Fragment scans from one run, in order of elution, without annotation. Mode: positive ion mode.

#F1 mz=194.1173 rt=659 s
91.0497/113 93.0654/39 102.0451/18 103.0514/201
104.0502/20 121.0628/999 122.0657/85 130.0625/18
138.0903/13

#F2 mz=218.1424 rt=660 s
92.0443/76 104.0477/88 106.0390/206 115.0517/207
116.0487/33 117.0543/215 120.0418/999 121.0431/187
130.0642/116 131.0661/45 132.0521/91 133.0497/313
134.0492/47 138.0551/67 150.0777/616 151.0757/77
159.0899/42 160.0798/82

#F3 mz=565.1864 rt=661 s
120.0702/41 130.0649/28 146.0594/47 258.0830/32
261.1160/67 277.0766/39 283.1066/89 284.1364/34
300.1381/73 301.1228/50 302.1356/74 303.1432/131
304.1067/59 305.0770/999 306.0840/176 307.1356/48
371.1283/41 373.1290/36

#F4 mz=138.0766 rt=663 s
92.0452/211 93.0638/41 119.8348/12 120.0428/999
120.9008/17 120.9709/15 121.0504/132 129.9156/11

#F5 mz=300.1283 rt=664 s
103.0544/41 105.0652/45 113.0751/38 115.0513/31
117.0638/37 120.0484/59 128.0457/30 130.0634/272
131.0664/25 132.0431/40 140.0483/138 157.0802/36
158.0672/31 167.0552/52 185.0803/28 282.1240/349
283.1075/999 284.1176/165

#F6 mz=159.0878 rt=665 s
58.0263/220 91.0504/417 102.0424/966 103.0484/626
113.0325/274 114.9479/241 115.0453/263 116.1021/461
117.0518/999 118.0593/648 119.0559/395 130.0588/768
131.0646/472 132.0829/472 135.0328/132 139.9391/230

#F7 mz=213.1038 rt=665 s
92.0480/15 98.0541/18 113.0367/36 114.0915/24
115.0527/999 116.0531/176 117.0537/14 120.0419/211
128.0511/15 134.0555/16 139.0539/25 140.0479/228
141.0565/70 142.0656/24 167.0658/19 168.0693/13
195.0940/75 196.1014/14

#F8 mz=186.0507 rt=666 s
98.0485/74 104.0533/78 107.0650/100 110.0678/266
112.0125/87 112.1118/512 113.0257/185 113.1039/136
114.0876/508 115.0545/661 116.0566/999 117.0576/124
123.0881/77 140.0506/75 140.1083/218 145.0861/106
169.0709/103 184.0991/75

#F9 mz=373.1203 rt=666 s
91.0465/109 93.0648/52 101.0468/64 103.0595/109
107.0453/53 118.0674/57 121.0628/999 122.0642/118
123.0775/116 132.0775/42 138.0882/95 194.1236/46
302.0859/39 331.2080/43 340.1060/51 356.1234/50
371.1670/82 373.1180/184

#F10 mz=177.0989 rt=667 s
93.0606/281 103.0550/193 104.0500/358 105.0605/507
106.0613/254 107.0585/249 115.0462/913 116.0516/406
117.0581/662 118.0616/882 119.0627/449 121.0685/274
130.0649/251 131.0408/213 132.0741/999 133.0834/269
135.0769/167 160.0791/588

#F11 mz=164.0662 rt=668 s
91.0522/142 94.0548/77 95.0319/999 96.0379/199
103.0531/139 105.0675/538 106.0676/190 108.0451/357
112.0480/76 117.0564/139 120.0419/997 121.0479/457
122.0566/251 127.0235/111 134.0617/86 136.0768/168
146.0602/152 149.0480/122

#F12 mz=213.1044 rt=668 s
89.0320/13 113.0372/35 114.0356/19 114.0887/16
115.0523/999 116.0547/109 117.0539/15 120.0426/40
140.0499/212 141.0569/29 142.0637/14 154.0636/12
155.0567/12 167.0688/47 168.0711/21 169.0767/17
195.0948/67 196.0952/17

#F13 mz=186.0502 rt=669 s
89.0335/106 98.0926/69 103.0507/83 110.0519/122
112.1155/999 113.0535/71 114.0894/998 115.0519/313
116.0537/570 117.0583/80 128.0621/71 129.0589/148
130.0583/84 131.0640/107 135.0872/70 140.0851/79
142.0844/75 184.0951/129

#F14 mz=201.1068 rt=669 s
90.0246/266 93.0639/236 94.0678/266 99.0214/315
100.0759/256 103.0538/630 104.0557/305 115.0550/959
117.0613/999 121.0976/418 123.0686/344 127.0478/315
128.0562/472 130.0706/472 131.0692/443 135.0811/443
157.0556/330 159.0900/694

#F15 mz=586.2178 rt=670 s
107.0568/87 262.1251/121 283.0955/176 322.1192/91
323.1311/228 324.1152/124 325.1059/250 326.1089/999
327.1117/240 328.1062/688 329.1044/133 330.1172/92
335.0831/103 347.1036/141 393.0932/88 393.3050/112
395.1556/128 540.1922/88

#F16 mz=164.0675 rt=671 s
91.0473/123 92.0432/81 95.0308/999 96.0412/108
104.0486/72 105.0686/518 106.0638/104 108.0411/248
112.0393/73 117.0549/204 118.0672/106 120.0421/689
121.0515/265 122.0568/173 127.0278/84 136.0751/176
146.0621/139 164.0703/733

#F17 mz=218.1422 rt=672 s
104.0476/257 105.0635/108 106.0375/303 115.0520/535
116.0503/177 117.0554/714 118.0611/164 120.0431/285
130.0634/371 131.0643/128 132.0584/264 133.0495/509
140.0487/65 142.0647/84 150.0789/999 151.0748/133
159.0943/129 160.0759/350

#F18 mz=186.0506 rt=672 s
86.0860/94 90.0410/103 106.0590/96 110.0543/195
111.0727/118 112.1075/999 113.1128/351 114.0875/920
115.0525/512 116.0575/584 117.0514/153 120.0258/87
124.0991/91 129.0616/103 130.0628/99 140.1078/341
143.0859/86 151.0166/87

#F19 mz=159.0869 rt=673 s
91.0600/74 99.0757/216 102.0427/164 103.0513/251
115.0522/208 116.0606/134 118.1010/48 128.0453/87
130.0605/999 132.0781/320 132.1711/43 135.0660/22
142.0699/173 143.1001/26 151.9448/26

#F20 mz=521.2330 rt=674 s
91.0490/19 103.0510/55 114.0527/31 120.0790/999
121.0809/84 124.0605/10 131.0492/10 158.0956/11
160.1122/34 170.0804/42 187.1277/23 261.1240/489
262.1266/112 263.1295/19

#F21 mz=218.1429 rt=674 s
103.0512/48 104.0462/137 106.0387/263 115.0525/299
116.0514/92 117.0558/369 118.0628/76 120.0453/71
130.0636/138 131.0615/69 132.0587/113 133.0502/370
134.0550/37 140.0480/37 150.0783/999 151.0740/124
159.0918/100 160.0751/194

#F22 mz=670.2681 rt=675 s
120.0803/53 139.0798/44 261.1284/157 280.0958/441
281.1013/51 299.0731/112 317.0854/118 335.0902/242
336.1003/49 410.1575/999 410.6572/430 411.1548/226
411.6647/68 412.1284/82 413.0910/64 413.2813/62
431.1603/73 560.1901/47

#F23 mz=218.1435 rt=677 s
103.0521/31 104.0474/85 105.0637/31 106.0384/219
115.0526/169 116.0497/52 117.0552/207 118.0603/51
130.0636/109 131.0641/39 132.0570/92 133.0493/378
134.0550/44 140.0478/33 150.0779/999 151.0721/120
159.0920/60 160.0768/169

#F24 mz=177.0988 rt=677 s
100.1002/215 101.0068/249 102.0486/298 103.0528/935
105.0642/271 106.0576/358 108.0470/245 115.0538/698
116.0547/200 117.0561/999 120.0912/249 121.0701/486
130.0737/449 131.0707/366 132.0556/659 142.0586/249
160.0843/207 161.0741/283

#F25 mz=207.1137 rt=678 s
89.0329/132 91.0517/207 103.0499/181 105.0777/132
106.0518/130 107.0492/863 115.0559/130 117.0600/165
120.0781/999 121.0704/383 128.0483/229 131.0603/154
133.0662/361 134.0616/323 135.0412/193 145.0741/265
179.1232/293 181.1282/152

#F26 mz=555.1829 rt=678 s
107.0482/293 120.0769/131 136.0685/247 261.1324/75
277.1523/999 278.1526/270 283.1077/504 294.0976/103
295.0690/521 296.0837/143 297.0409/72 297.1298/77
298.1175/74 299.1241/136 300.1282/164 337.1263/83
338.1142/172 492.1663/76

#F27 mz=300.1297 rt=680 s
113.0695/66 117.0553/78 118.0619/67 120.0743/71
128.0468/104 130.0638/724 132.0442/179 139.0853/80
146.0593/145 155.0803/58 157.0789/114 158.0645/81
167.0658/62 175.0846/69 282.1211/999 283.1124/811
284.1098/126 300.1315/362

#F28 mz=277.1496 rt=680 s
91.0478/239 92.0554/21 107.0474/999 108.0548/95
113.0356/30 114.0860/41 115.0503/22 118.0569/26
119.0480/139 120.0559/42 121.0614/95 122.0715/20
133.0576/14 134.0572/15 136.0747/389 137.0861/32
146.0584/15 171.1115/21

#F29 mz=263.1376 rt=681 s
91.0496/164 98.0460/35 103.0528/308 104.0568/55
105.0682/42 107.0477/908 108.0521/87 113.0343/44
114.0465/108 115.0531/30 117.0622/29 119.0485/106
120.0791/999 121.0789/139 136.0753/458 137.0744/34
261.1208/268 263.1337/80

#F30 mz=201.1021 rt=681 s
95.0436/134 99.0801/140 103.0567/322 105.0683/166
113.0505/134 115.0532/670 117.0516/999 121.0644/195
122.0654/261 125.0696/187 130.0561/482 131.0590/519
132.0806/227 140.1083/140 142.0562/174 146.0569/150
153.0602/148 159.0874/496

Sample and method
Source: Streptomyces
Instrument: GCT
Material: bacterial culture isolated from marine sponge
Setting: marine sponge-associated
Title: Streptomyces from around Sabang island
Repository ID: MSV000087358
